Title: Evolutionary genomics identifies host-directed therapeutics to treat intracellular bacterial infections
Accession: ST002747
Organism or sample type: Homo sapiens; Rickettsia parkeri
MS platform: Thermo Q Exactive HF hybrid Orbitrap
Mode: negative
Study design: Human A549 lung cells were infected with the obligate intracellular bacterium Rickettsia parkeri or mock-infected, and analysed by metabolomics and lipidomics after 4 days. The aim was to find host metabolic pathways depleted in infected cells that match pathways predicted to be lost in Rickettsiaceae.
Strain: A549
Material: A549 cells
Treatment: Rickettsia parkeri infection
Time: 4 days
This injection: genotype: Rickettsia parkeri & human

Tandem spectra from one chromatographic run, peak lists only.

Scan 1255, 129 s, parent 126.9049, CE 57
52.5465 1
89.3391 1
104.9171 1
120.5766 1
126.9049 100

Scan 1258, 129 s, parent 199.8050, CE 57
60.0156 1
61.9883 6
119.9873 2
162.8391 100
164.8361 87
164.8714 2
199.8051 96

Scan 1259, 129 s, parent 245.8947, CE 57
61.9882 100
63.9926 2
91.9211 2
121.9188 1
153.9085 2
199.9019 15
245.8947 34

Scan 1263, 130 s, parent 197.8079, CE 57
61.9882 4
103.9204 2
160.8421 38
162.8391 100
162.8763 1
197.8079 68

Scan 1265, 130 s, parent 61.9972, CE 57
61.9883 100

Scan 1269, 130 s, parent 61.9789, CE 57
61.9882 100

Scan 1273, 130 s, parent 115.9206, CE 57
91.0331 3
99.9257 71
104.9105 3
115.9206 100

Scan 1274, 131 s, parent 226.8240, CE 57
220.5445 17
226.8236 100

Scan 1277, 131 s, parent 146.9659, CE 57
61.9882 100
68.9957 1
87.9253 1
102.9488 1

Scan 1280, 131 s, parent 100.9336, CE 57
84.8609 32
92.3652 32
100.9334 100

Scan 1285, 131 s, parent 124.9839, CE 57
51.1188 55
61.9882 100
81.6607 69
86.4393 58

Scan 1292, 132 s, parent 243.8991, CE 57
61.9882 100
89.9257 2
103.9202 7
105.9252 2
119.9237 1
151.9137 3
197.9065 20
215.9207 3
243.8992 40

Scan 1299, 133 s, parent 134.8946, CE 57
55.0619 2
99.9259 20
121.8456 2
134.8947 100

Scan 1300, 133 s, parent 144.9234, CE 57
75.8675 10
81.5013 10
99.9258 14
101.0607 37
115.9207 100

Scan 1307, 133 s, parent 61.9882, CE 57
61.9882 100

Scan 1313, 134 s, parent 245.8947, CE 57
61.9883 100
63.9925 2
91.9211 2
153.9083 2
199.9018 15
245.8948 35

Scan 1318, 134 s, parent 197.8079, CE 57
61.9883 3
97.0597 1
103.9202 2
105.9247 1
160.8421 36
162.7958 1
162.8391 100
162.8727 2
197.8080 71

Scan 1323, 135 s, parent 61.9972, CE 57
61.9882 100

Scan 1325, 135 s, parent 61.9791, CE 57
61.9882 100

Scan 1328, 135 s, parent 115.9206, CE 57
99.9258 79
115.9207 100

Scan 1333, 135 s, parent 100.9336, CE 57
99.9257 100
100.9044 4
100.9262 5
100.9337 11

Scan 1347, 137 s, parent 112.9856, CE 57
68.9958 100
112.9853 4

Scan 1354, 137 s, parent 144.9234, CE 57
63.0242 9
80.9957 18
99.9259 13
105.8944 9
115.9207 100

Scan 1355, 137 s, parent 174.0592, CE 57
99.9256 100
115.9202 51
116.9285 27
158.0180 31

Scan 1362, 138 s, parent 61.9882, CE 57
61.9882 100

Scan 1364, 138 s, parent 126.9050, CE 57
51.7015 1
64.4457 1
118.4409 1
126.9050 100

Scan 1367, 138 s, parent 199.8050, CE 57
61.9882 2
162.8028 1
162.8391 90
164.8361 83
199.8050 100

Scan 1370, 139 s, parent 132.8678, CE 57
75.0850 3
93.9222 3
115.9205 8
117.0637 3
125.0662 4
132.8679 100

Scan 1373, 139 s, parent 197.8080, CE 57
61.9883 1
160.8421 38
162.7996 1
162.8391 100
162.8711 1
197.8080 75

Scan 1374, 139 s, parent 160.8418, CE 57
52.2361 3
60.3173 3
116.9288 4
120.3730 4
152.8084 4
160.8420 100

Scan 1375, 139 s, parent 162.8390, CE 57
51.0224 3
61.9882 38
92.9957 13
116.9212 5
118.9925 21
162.8392 100

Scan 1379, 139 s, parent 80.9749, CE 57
57.1514 100
69.7467 90
73.5751 92
78.2542 95

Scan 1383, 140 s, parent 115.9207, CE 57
72.9768 3
99.9259 62
115.9206 100

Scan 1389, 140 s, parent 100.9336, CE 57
57.0224 36
100.9338 100

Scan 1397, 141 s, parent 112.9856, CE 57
68.9958 100
112.9856 4

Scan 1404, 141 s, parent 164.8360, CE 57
83.7347 5
106.2194 4
115.8570 4
117.3863 4
121.2380 4
129.4625 4
164.8361 100

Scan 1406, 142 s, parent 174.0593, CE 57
99.9258 100
115.9206 100
116.9282 63
139.0248 26
148.8529 25
174.0592 73

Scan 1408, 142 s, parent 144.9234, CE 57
57.9827 10
63.0081 10
80.9957 23
99.9253 22
104.9222 12
115.9207 100

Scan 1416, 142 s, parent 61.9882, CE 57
61.9883 100

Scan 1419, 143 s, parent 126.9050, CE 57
58.9347 1
126.9049 100

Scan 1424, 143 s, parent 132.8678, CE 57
53.2077 3
56.4039 3
108.0013 3
115.9205 11
132.8678 100

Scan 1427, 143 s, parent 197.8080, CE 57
61.9882 1
97.0595 1
160.8420 39
162.8061 1
162.8391 100
162.8805 2
197.8079 86

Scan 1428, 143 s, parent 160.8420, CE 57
116.9284 2
117.0752 1
120.9913 1
160.8421 100

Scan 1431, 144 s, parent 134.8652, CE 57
78.5852 3
99.9262 4
118.4405 3
134.8653 100

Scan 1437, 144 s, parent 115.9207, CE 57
62.2608 3
66.2010 3
76.8209 3
83.9902 3
99.9258 80
115.9206 100

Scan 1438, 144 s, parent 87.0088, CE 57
76.7395 67
87.0089 100

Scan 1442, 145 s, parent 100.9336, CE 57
61.0328 31
95.9016 40
100.9335 100

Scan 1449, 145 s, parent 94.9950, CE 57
52.4551 21
69.2975 20
76.9699 22
94.9949 100

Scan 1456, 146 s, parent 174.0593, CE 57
99.9257 65
115.9206 50
116.9282 56
174.0590 100

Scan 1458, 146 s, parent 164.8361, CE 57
50.0511 3
62.0063 3
110.9187 3
121.0295 4
164.8362 100

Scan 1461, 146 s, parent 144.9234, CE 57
72.7564 9
72.7610 9
80.9958 18
99.9260 14
107.5123 9
112.4161 9
115.9206 100
120.5728 10
136.5690 10

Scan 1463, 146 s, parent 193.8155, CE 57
87.0753 5
96.9514 5
158.8467 100
193.8155 44

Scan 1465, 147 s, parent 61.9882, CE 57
61.9882 100

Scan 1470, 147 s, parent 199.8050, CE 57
65.0680 1
162.8058 1
162.8391 86
162.8802 1
164.8019 1
164.8361 78
165.1114 1
199.8050 100

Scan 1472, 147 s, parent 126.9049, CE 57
77.9038 1
82.9458 1
110.9976 1
126.9050 100

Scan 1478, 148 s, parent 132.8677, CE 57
52.1110 3
63.4301 3
65.1406 3
115.9209 14
132.8678 100

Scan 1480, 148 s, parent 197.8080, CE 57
160.8422 37
162.8391 100
162.8762 1
197.8080 78

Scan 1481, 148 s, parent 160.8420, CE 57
99.9256 2
107.0887 1
116.9283 6
142.9247 1
160.8421 100

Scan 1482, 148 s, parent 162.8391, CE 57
92.9958 4
118.9927 8
129.8699 1
142.9933 1
162.8391 100

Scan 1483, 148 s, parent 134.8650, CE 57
51.0677 3
104.9159 3
130.0970 3
134.8653 100
